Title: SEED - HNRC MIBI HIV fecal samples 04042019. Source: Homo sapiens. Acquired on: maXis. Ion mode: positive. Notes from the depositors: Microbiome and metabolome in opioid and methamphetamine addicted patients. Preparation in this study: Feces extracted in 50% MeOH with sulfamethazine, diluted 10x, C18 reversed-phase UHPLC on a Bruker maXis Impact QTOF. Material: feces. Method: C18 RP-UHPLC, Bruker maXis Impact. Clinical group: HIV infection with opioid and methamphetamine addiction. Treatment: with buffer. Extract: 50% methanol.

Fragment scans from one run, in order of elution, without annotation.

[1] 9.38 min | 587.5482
<peaks>
m=184.8913 i=3
m=348.2530 i=3
m=558.0264 i=4
m=587.5469 i=100
</peaks>

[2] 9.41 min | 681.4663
<peaks>
m=142.9389 i=3
m=262.2555 i=7
m=280.2647 i=8
m=299.2745 i=3
m=316.2868 i=3
m=538.5084 i=3
m=646.6087 i=3
m=664.6167 i=10
m=665.6300 i=3
m=681.4705 i=100
</peaks>

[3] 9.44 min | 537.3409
<peaks>
m=80.9495 i=3
m=171.1152 i=3
m=184.8868 i=6
m=242.8481 i=7
m=256.2641 i=5
m=281.2948 i=5
m=282.2820 i=27
m=283.2751 i=5
m=284.2979 i=5
m=299.3154 i=4
m=535.2728 i=3
m=537.3390 i=100
</peaks>

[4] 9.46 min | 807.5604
<peaks>
m=227.2001 i=3
m=804.5243 i=4
m=805.5413 i=2
m=807.5576 i=100
</peaks>

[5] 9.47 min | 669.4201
<peaks>
m=184.8917 i=8
m=669.4203 i=100
</peaks>

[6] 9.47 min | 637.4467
<peaks>
m=184.8869 i=6
m=264.2713 i=6
m=284.8181 i=7
m=344.7931 i=5
m=634.4547 i=12
m=635.1409 i=12
m=637.4432 i=100
</peaks>

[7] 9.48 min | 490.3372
<peaks>
m=208.0445 i=21
m=209.0482 i=5
m=472.3245 i=2
m=490.3362 i=100
</peaks>

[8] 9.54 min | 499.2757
<peaks>
m=184.8892 i=10
m=499.2753 i=100
</peaks>

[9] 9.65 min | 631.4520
<peaks>
m=184.8906 i=2
m=281.0544 i=2
m=282.0613 i=4
m=348.2583 i=2
m=628.4079 i=4
m=631.4541 i=100
</peaks>

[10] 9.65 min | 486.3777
<peaks>
m=80.9519 i=4
m=184.8918 i=6
m=372.1656 i=4
m=484.4792 i=4
m=486.3772 i=100
</peaks>

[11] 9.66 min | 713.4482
<peaks>
m=109.1036 i=4
m=145.1024 i=4
m=201.1676 i=4
m=323.2745 i=10
m=324.2790 i=4
m=341.2818 i=8
m=342.7747 i=5
m=416.3162 i=23
m=417.3202 i=5
m=648.4592 i=5
m=710.1594 i=4
m=711.1505 i=4
m=711.4554 i=4
m=713.4433 i=100
</peaks>

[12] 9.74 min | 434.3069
<peaks>
m=80.9537 i=2
m=167.0710 i=5
m=184.8920 i=2
m=434.3092 i=100
</peaks>

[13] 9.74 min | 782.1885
<peaks>
m=149.0475 i=3
m=223.0672 i=4
m=357.0655 i=5
m=358.0674 i=3
m=713.4404 i=4
m=779.0596 i=4
m=782.1887 i=100
</peaks>

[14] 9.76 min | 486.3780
<peaks>
m=184.8970 i=1
m=242.8456 i=1
m=429.3273 i=1
m=484.4905 i=1
m=486.3763 i=100
</peaks>

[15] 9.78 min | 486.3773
<peaks>
m=80.9478 i=1
m=123.1062 i=2
m=184.8855 i=2
m=303.1654 i=1
m=316.1927 i=1
m=429.3344 i=2
m=471.3521 i=1
m=484.4051 i=1
m=486.3770 i=100
</peaks>

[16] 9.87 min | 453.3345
<peaks>
m=184.8895 i=7
m=187.0379 i=100
m=188.0416 i=12
m=450.2907 i=28
m=451.2949 i=11
m=453.3384 i=19
</peaks>

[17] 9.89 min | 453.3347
<peaks>
m=80.9482 i=6
m=184.8879 i=9
m=187.0376 i=100
m=188.0427 i=11
m=205.0475 i=7
m=338.1637 i=5
m=450.2926 i=36
m=451.2941 i=15
m=453.3341 i=6
</peaks>

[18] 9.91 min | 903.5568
<peaks>
m=503.2438 i=9
m=537.2476 i=23
m=538.2584 i=28
m=539.2684 i=7
m=565.2463 i=23
m=566.2502 i=11
m=581.2744 i=8
m=582.2728 i=5
m=606.2590 i=6
m=607.2624 i=10
m=624.2592 i=8
m=625.2667 i=100
m=626.2751 i=35
m=885.5532 i=21
m=886.5508 i=19
m=900.6437 i=5
m=903.5620 i=75
</peaks>

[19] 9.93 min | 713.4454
<peaks>
m=254.2128 i=6
m=309.2585 i=13
m=355.2668 i=8
m=414.2967 i=5
m=710.1541 i=5
m=711.1601 i=4
m=713.4437 i=100
</peaks>

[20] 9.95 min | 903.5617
<peaks>
m=216.9231 i=5
m=503.2487 i=3
m=504.2425 i=4
m=521.2507 i=6
m=522.2505 i=3
m=537.2520 i=12
m=538.2573 i=32
m=539.2576 i=11
m=565.2452 i=30
m=566.2533 i=10
m=567.2489 i=3
m=580.2695 i=3
m=581.2750 i=11
m=582.2826 i=6
m=606.2437 i=6
m=607.2555 i=16
m=608.2571 i=7
m=624.2593 i=6
m=625.2657 i=87
m=626.2692 i=28
m=627.2673 i=10
m=734.5480 i=4
m=799.5322 i=3
m=885.5513 i=21
m=886.5485 i=12
m=887.5577 i=8
m=900.6700 i=4
m=903.5639 i=100
</peaks>

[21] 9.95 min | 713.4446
<peaks>
m=145.1021 i=5
m=184.8901 i=5
m=187.1502 i=4
m=216.9260 i=4
m=225.1700 i=3
m=309.2565 i=11
m=337.2531 i=12
m=338.2553 i=5
m=355.2639 i=19
m=356.2663 i=4
m=414.2953 i=5
m=430.2962 i=10
m=710.5157 i=4
m=713.4434 i=100
</peaks>

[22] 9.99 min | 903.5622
<peaks>
m=503.2423 i=16
m=521.2545 i=6
m=522.2651 i=5
m=537.2468 i=19
m=538.2531 i=33
m=539.2632 i=13
m=565.2435 i=37
m=566.2489 i=14
m=567.2460 i=8
m=581.2822 i=11
m=582.2783 i=5
m=594.2372 i=4
m=606.2504 i=7
m=607.2526 i=11
m=624.2540 i=10
m=625.2637 i=100
m=626.2040 i=5
m=626.2681 i=38
m=627.2695 i=10
m=816.5566 i=4
m=885.5459 i=23
m=886.5524 i=19
m=887.5502 i=6
m=903.5625 i=93
</peaks>

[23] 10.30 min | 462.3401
<peaks>
m=459.3201 i=1
m=460.3234 i=2
m=462.3407 i=100
</peaks>

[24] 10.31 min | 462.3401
<peaks>
m=181.0219 i=2
m=184.8902 i=2
m=405.2618 i=1
m=459.2969 i=2
m=460.3180 i=2
m=462.3418 i=100
</peaks>

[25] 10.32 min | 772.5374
<peaks>
m=355.0693 i=8
m=407.2064 i=5
m=713.4451 i=10
m=772.5401 i=100
</peaks>

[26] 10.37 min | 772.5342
<peaks>
m=216.9260 i=4
m=713.4374 i=7
m=714.4584 i=5
m=769.4836 i=4
m=772.5337 i=100
</peaks>

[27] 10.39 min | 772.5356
<peaks>
m=209.1201 i=4
m=216.9246 i=8
m=226.9524 i=4
m=283.2633 i=5
m=299.0645 i=4
m=355.0740 i=6
m=713.4419 i=5
m=772.5361 i=100
</peaks>

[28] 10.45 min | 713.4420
<peaks>
m=206.8942 i=2
m=216.9250 i=6
m=239.1194 i=3
m=309.2610 i=5
m=355.2607 i=5
m=713.4453 i=100
</peaks>

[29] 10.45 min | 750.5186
<peaks>
m=165.0918 i=5
m=226.9511 i=6
m=491.3172 i=5
m=625.3936 i=5
m=669.4203 i=9
m=713.4350 i=6
m=748.4764 i=5
m=748.9824 i=6
m=750.5248 i=100
</peaks>

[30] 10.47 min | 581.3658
<peaks>
m=120.9875 i=1
m=308.3080 i=1
m=558.0119 i=2
m=579.3085 i=1
m=581.3665 i=100
</peaks>

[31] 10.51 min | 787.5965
<peaks>
m=138.9097 i=4
m=187.0379 i=100
m=188.0430 i=13
m=205.0476 i=10
m=206.8926 i=4
m=226.9553 i=6
m=299.0628 i=4
m=355.0727 i=6
m=359.0281 i=4
m=486.2666 i=7
m=623.5500 i=5
m=624.5661 i=4
m=784.1863 i=4
m=784.5211 i=7
m=785.5307 i=4
m=785.5750 i=7
m=786.0502 i=6
m=787.5960 i=61
</peaks>

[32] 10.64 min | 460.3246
<peaks>
m=90.9774 i=3
m=158.9656 i=2
m=194.0268 i=16
m=195.0361 i=8
m=460.3257 i=100
</peaks>

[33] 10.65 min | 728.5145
<peaks>
m=216.9220 i=5
m=625.3903 i=7
m=669.4240 i=6
m=685.4328 i=8
m=686.4376 i=7
m=726.0502 i=3
m=728.5088 i=100
</peaks>

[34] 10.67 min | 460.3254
<peaks>
m=90.9771 i=3
m=194.0273 i=15
m=195.0324 i=6
m=460.3258 i=100
</peaks>

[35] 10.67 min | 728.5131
<peaks>
m=581.3653 i=5
m=669.4167 i=7
m=685.4366 i=7
m=686.4465 i=6
m=725.4825 i=3
m=726.5336 i=3
m=728.5106 i=100
</peaks>

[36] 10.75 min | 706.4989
<peaks>
m=80.9492 i=5
m=226.9503 i=5
m=345.2003 i=4
m=625.3915 i=6
m=686.8070 i=4
m=706.4957 i=100
</peaks>

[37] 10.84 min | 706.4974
<peaks>
m=493.3080 i=3
m=581.3716 i=3
m=582.3650 i=3
m=625.3865 i=3
m=669.4153 i=4
m=706.4961 i=100
</peaks>

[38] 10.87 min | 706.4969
<peaks>
m=64.9839 i=3
m=551.3224 i=3
m=581.3632 i=4
m=607.3894 i=3
m=625.3916 i=6
m=663.4527 i=4
m=706.4988 i=100
</peaks>

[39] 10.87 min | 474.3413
<peaks>
m=208.0427 i=17
m=209.0496 i=10
m=471.3218 i=4
m=474.3387 i=100
</peaks>

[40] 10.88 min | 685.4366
<peaks>
m=684.4873 i=2
m=684.9855 i=3
m=685.2957 i=1
m=685.4349 i=100
</peaks>

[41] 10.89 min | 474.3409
<peaks>
m=158.9701 i=2
m=208.0461 i=10
m=209.0487 i=4
m=210.0430 i=2
m=471.3344 i=4
m=472.3322 i=2
m=474.3402 i=100
</peaks>

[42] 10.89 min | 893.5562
<peaks>
m=539.2421 i=100
m=540.2443 i=31
m=541.2456 i=5
m=614.2509 i=3
m=615.2576 i=18
m=616.2601 i=10
m=893.5522 i=29
</peaks>

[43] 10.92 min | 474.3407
<peaks>
m=208.0434 i=11
m=209.0500 i=6
m=210.0545 i=1
m=471.3352 i=1
m=474.3407 i=100
</peaks>

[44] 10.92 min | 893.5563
<peaks>
m=539.2428 i=100
m=540.2454 i=40
m=541.2480 i=7
m=615.2575 i=22
m=616.2623 i=11
m=893.5532 i=31
</peaks>

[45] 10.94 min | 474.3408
<peaks>
m=208.0432 i=13
m=209.0512 i=7
m=210.0569 i=1
m=471.3262 i=1
m=474.3399 i=100
</peaks>

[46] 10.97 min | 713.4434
<peaks>
m=709.9829 i=3
m=711.4680 i=3
m=713.4419 i=100
</peaks>

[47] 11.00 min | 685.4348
<peaks>
m=684.4843 i=100
m=684.9822 i=67
m=685.4379 i=99
</peaks>

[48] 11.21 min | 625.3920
<peaks>
m=477.9886 i=4
m=540.0071 i=11
m=622.0295 i=100
m=623.0339 i=26
m=625.3923 i=66
</peaks>

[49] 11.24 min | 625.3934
<peaks>
m=413.9786 i=3
m=477.9894 i=4
m=540.0059 i=15
m=541.0093 i=5
m=558.0157 i=5
m=622.0283 i=100
m=623.0324 i=25
m=625.3923 i=76
</peaks>

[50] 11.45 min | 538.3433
<peaks>
m=281.2968 i=19
m=282.2799 i=100
m=283.2849 i=16
m=299.3067 i=14
m=300.3097 i=5
m=538.3427 i=43
</peaks>

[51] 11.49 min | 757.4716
<peaks>
m=757.4703 i=100
m=757.7502 i=17
</peaks>
